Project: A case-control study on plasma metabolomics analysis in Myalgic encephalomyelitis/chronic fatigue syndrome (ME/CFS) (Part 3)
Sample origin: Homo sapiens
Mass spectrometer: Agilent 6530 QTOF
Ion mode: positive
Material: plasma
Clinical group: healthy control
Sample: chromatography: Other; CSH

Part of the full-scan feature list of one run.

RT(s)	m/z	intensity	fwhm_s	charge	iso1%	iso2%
750	368.268	5.7e3	11	-	-	-
750	281.168	4.5e3	7	-	-	-
751	520.884	8.2e3	51	-	-	-
751	153.138	6.3e3	35	-	-	-
751	146.071	3.1e3	10	-	-	-
751	138.129	2.8e3	2	-	-	-
752	302.146	2.5e3	7	-	-	-
752	160.088	2.4e3	6	-	-	-
752	150.025	4.6e3	4	-	-	-
752	167.151	3.1e3	9	-	-	-
753	300.144	4.2e3	14	-	-	-
753	254.244	4.0e3	6	-	-	-
754	494.405	2.9e3	3	-	-	-
755	524.881	4.4e3	11	-	-	-
755	269.251	3.2e3	9	-	-	-
755	195.217	2.5e3	5	-	-	-
755	481.395	2.8e3	9	-	-	-
755	544.926	2.4e3	7	-	-	-
756	521.892	3.7e3	8	-	-	-
756	258.099	2.6e3	4	-	-	-
756	548.927	4.8e3	53	-	-	-
756	315.234	2.7e3	9	-	-	-
757	592.956	7.7e3	46	-	-	-
757	390.287	2.5e3	4	-	-	-
757	263.266	3.5e3	4	-	-	-
758	249.253	5.6e3	3	-	-	-
758	508.864	4.9e3	52	-	-	-
758	413.268	4.0e3	21	-	-	-
758	607.974	3.6e3	39	-	-	-
758	547.926	1.3e4	53	-	-	-
758	146.154	1.1e4	23	1	17	-
758	535.911	8.1e3	52	1	40	-
758	506.419	5.2e3	3	-	-	-
758	249.252	4.4e3	6	-	-	-
758	254.240	3.4e3	3	-	-	-
758	196.864	3.1e3	7	-	-	-
758	522.593	3.0e3	3	-	-	-
758	140.128	2.9e3	4	-	-	-
758	256.819	2.8e3	14	-	-	-
759	559.949	1.2e4	5	1	41	-
759	368.424	1.1e4	4	1	32	-
759	134.100	8.1e3	5	-	-	-
759	332.327	6.2e3	3	-	-	-
759	247.165	4.9e3	2	-	-	-
759	254.823	2.8e3	3	-	-	-
759	486.356	2.4e3	3	-	-	-
759	156.113	1.0e4	5	-	-	-
759	150.093	6.6e3	2	-	-	-
759	217.108	4.7e3	4	-	-	-
759	545.929	4.4e3	7	-	-	-
759	205.187	4.4e3	6	-	-	-
759	696.651	3.3e3	5	-	-	-
759	158.963	2.8e3	2	-	-	-
760	214.089	6.8e3	7	-	-	-
760	539.904	3.7e3	12	-	-	-
760	216.921	3.5e3	2	-	-	-
760	242.121	1.2e4	3	1	23	-
760	138.127	6.5e3	6	-	-	-
760	302.143	3.9e3	4	-	-	-
761	338.092	9.0e3	19	1	20	-
761	258.102	6.8e3	7	-	-	-
761	317.115	5.9e3	2	-	-	-
761	200.078	2.7e3	3	-	-	-
761	144.174	6.5e3	8	-	-	-
762	352.106	3.3e3	4	-	-	-
762	219.207	2.5e3	5	-	-	-
763	440.216	8.0e3	11	-	-	-
763	411.180	3.3e3	5	-	-	-
763	453.228	1.1e4	14	-	-	-
764	214.191	3.7e3	6	-	-	-
765	222.114	2.6e3	6	-	-	-
767	352.108	4.3e3	23	-	-	-
767	224.130	3.7e3	19	-	-	-
767	218.120	4.0e3	3	-	-	-
768	550.627	3.7e3	9	-	-	-
768	283.260	3.5e3	10	-	-	-
768	162.115	3.0e3	6	-	-	-
769	217.105	3.7e3	9	-	-	-
769	924.022	3.6e3	5	-	-	-
769	152.055	3.2e3	5	-	-	-
771	138.122	4.4e3	4	-	-	-
771	301.149	3.9e3	5	-	-	-
771	136.069	3.0e3	10	-	-	-
772	123.086	2.6e3	5	-	-	-
773	256.173	2.8e3	8	-	-	-
773	189.057	2.9e3	7	-	-	-
774	241.218	5.0e3	5	1	26	-
775	151.096	5.7e3	42	-	-	-
775	166.099	5.7e3	13	-	-	-
775	239.148	5.4e3	22	-	-	-
775	380.278	2.8e3	4	-	-	-
776	135.080	4.2e3	16	-	-	-
776	280.160	3.9e3	6	-	-	-
776	253.231	3.4e3	4	-	-	-
777	138.125	5.6e3	7	-	-	-
777	392.288	2.8e3	5	-	-	-
777	228.107	4.2e3	17	-	-	-
777	212.180	3.6e3	4	-	-	-
778	150.107	2.7e3	11	-	-	-
779	122.067	1.3e4	11	-	-	-
779	125.986	1.2e4	50	-	-	-
779	256.171	3.5e3	4	-	-	-
779	168.117	3.2e3	4	-	-	-
779	344.225	2.5e3	5	-	-	-
779	217.109	2.6e3	5	-	-	-
780	280.161	3.4e3	3	-	-	-
781	272.260	3.3e3	4	-	-	-
781	218.122	3.1e3	8	-	-	-
781	237.171	2.6e3	5	-	-	-
781	256.174	2.4e3	5	-	-	-
782	258.103	4.6e3	5	-	-	-
782	241.216	3.5e3	2	-	-	-
782	159.031	2.7e3	7	-	-	-
782	226.212	3.9e3	11	-	-	-
783	214.090	4.1e3	23	-	-	-
783	152.053	2.6e3	6	-	-	-
784	663.455	2.7e3	14	-	-	-
785	323.195	4.8e3	34	-	-	-
785	167.100	2.5e3	3	-	-	-
786	138.126	4.9e3	10	-	-	-
787	139.121	4.0e3	10	-	-	-
787	167.013	7.8e3	44	-	-	-
788	162.116	2.6e3	5	-	-	-
788	222.115	2.8e3	18	-	-	-
788	565.944	2.7e3	22	-	-	-
790	272.260	3.2e3	4	-	-	-
790	150.106	2.8e3	4	-	-	-
792	212.196	3.4e3	5	-	-	-
792	130.101	3.2e3	15	-	-	-
793	300.145	1.1e4	6	-	-	-
793	350.249	2.7e3	7	-	-	-
793	228.203	3.2e3	5	-	-	-
793	453.229	3.1e3	12	-	-	-
794	241.216	3.5e3	4	-	-	-
794	242.121	6.7e3	38	-	-	-
794	253.236	3.6e3	8	-	-	-
795	224.126	2.8e3	5	-	-	-
795	783.495	2.5e3	3	-	-	-
796	237.169	4.0e3	10	-	-	-
796	338.092	3.2e3	13	-	-	-
797	239.147	3.6e3	6	-	-	-
797	133.141	2.6e3	18	-	-	-
798	125.093	7.4e3	4	-	-	-
798	135.082	4.4e3	11	-	-	-
798	228.106	3.8e3	15	-	-	-
799	226.210	4.5e3	29	-	-	-
799	350.252	3.5e3	10	-	-	-
799	272.257	3.1e3	4	-	-	-
799	383.329	2.8e3	14	-	-	-
800	283.260	3.8e3	12	-	-	-
801	241.220	4.1e3	20	-	-	-
801	276.197	3.5e3	29	-	-	-
801	748.036	2.7e3	49	-	-	-
801	924.008	3.1e3	6	-	-	-
801	217.107	2.4e3	8	-	-	-
802	300.288	6.5e3	45	-	-	-
802	167.096	3.0e3	4	-	-	-
802	453.228	2.5e3	22	-	-	-
803	152.050	4.4e3	18	-	-	-
803	130.102	3.1e3	8	-	-	-
804	783.493	2.8e3	5	-	-	-
804	231.138	2.7e3	5	-	-	-
804	324.199	2.4e3	4	-	-	-
806	272.262	3.5e3	4	-	-	-
806	224.129	2.7e3	7	-	-	-
806	253.235	2.6e3	4	-	-	-
807	218.120	3.4e3	3	-	-	-
808	301.144	6.4e3	5	-	-	-
808	151.097	5.0e3	12	-	-	-
808	125.092	6.4e3	5	-	-	-
808	308.207	2.5e3	6	-	-	-
809	139.121	4.7e3	25	-	-	-
809	255.230	3.2e3	5	-	-	-
810	300.146	1.1e4	56	-	-	-
810	550.627	8.6e3	4	1	51	-
810	258.100	7.1e3	4	-	-	-
810	239.221	6.0e3	4	-	-	-
810	239.150	5.1e3	27	-	-	-
810	217.105	3.5e3	7	-	-	-
810	256.176	3.3e3	9	-	-	-
810	196.130	2.6e3	7	-	-	-
811	280.162	6.5e3	21	-	-	-
812	162.114	3.6e3	19	-	-	-
812	130.103	3.4e3	5	-	-	-
812	136.067	3.2e3	5	-	-	-
814	150.105	2.6e3	3	-	-	-
814	366.263	7.2e3	29	1	36	-
814	130.097	3.1e3	4	-	-	-
814	218.121	2.9e3	12	-	-	-
815	302.146	2.5e3	4	-	-	-
815	222.114	3.5e3	10	-	-	-
816	246.241	3.2e3	22	-	-	-
816	783.498	2.9e3	20	-	-	-
817	200.074	6.3e3	56	-	-	-
817	228.109	3.4e3	7	-	-	-
817	139.064	3.0e3	4	-	-	-
818	224.131	3.0e3	4	-	-	-
819	255.234	3.2e3	2	-	-	-
819	383.326	2.9e3	8	-	-	-
819	140.077	2.5e3	3	-	-	-
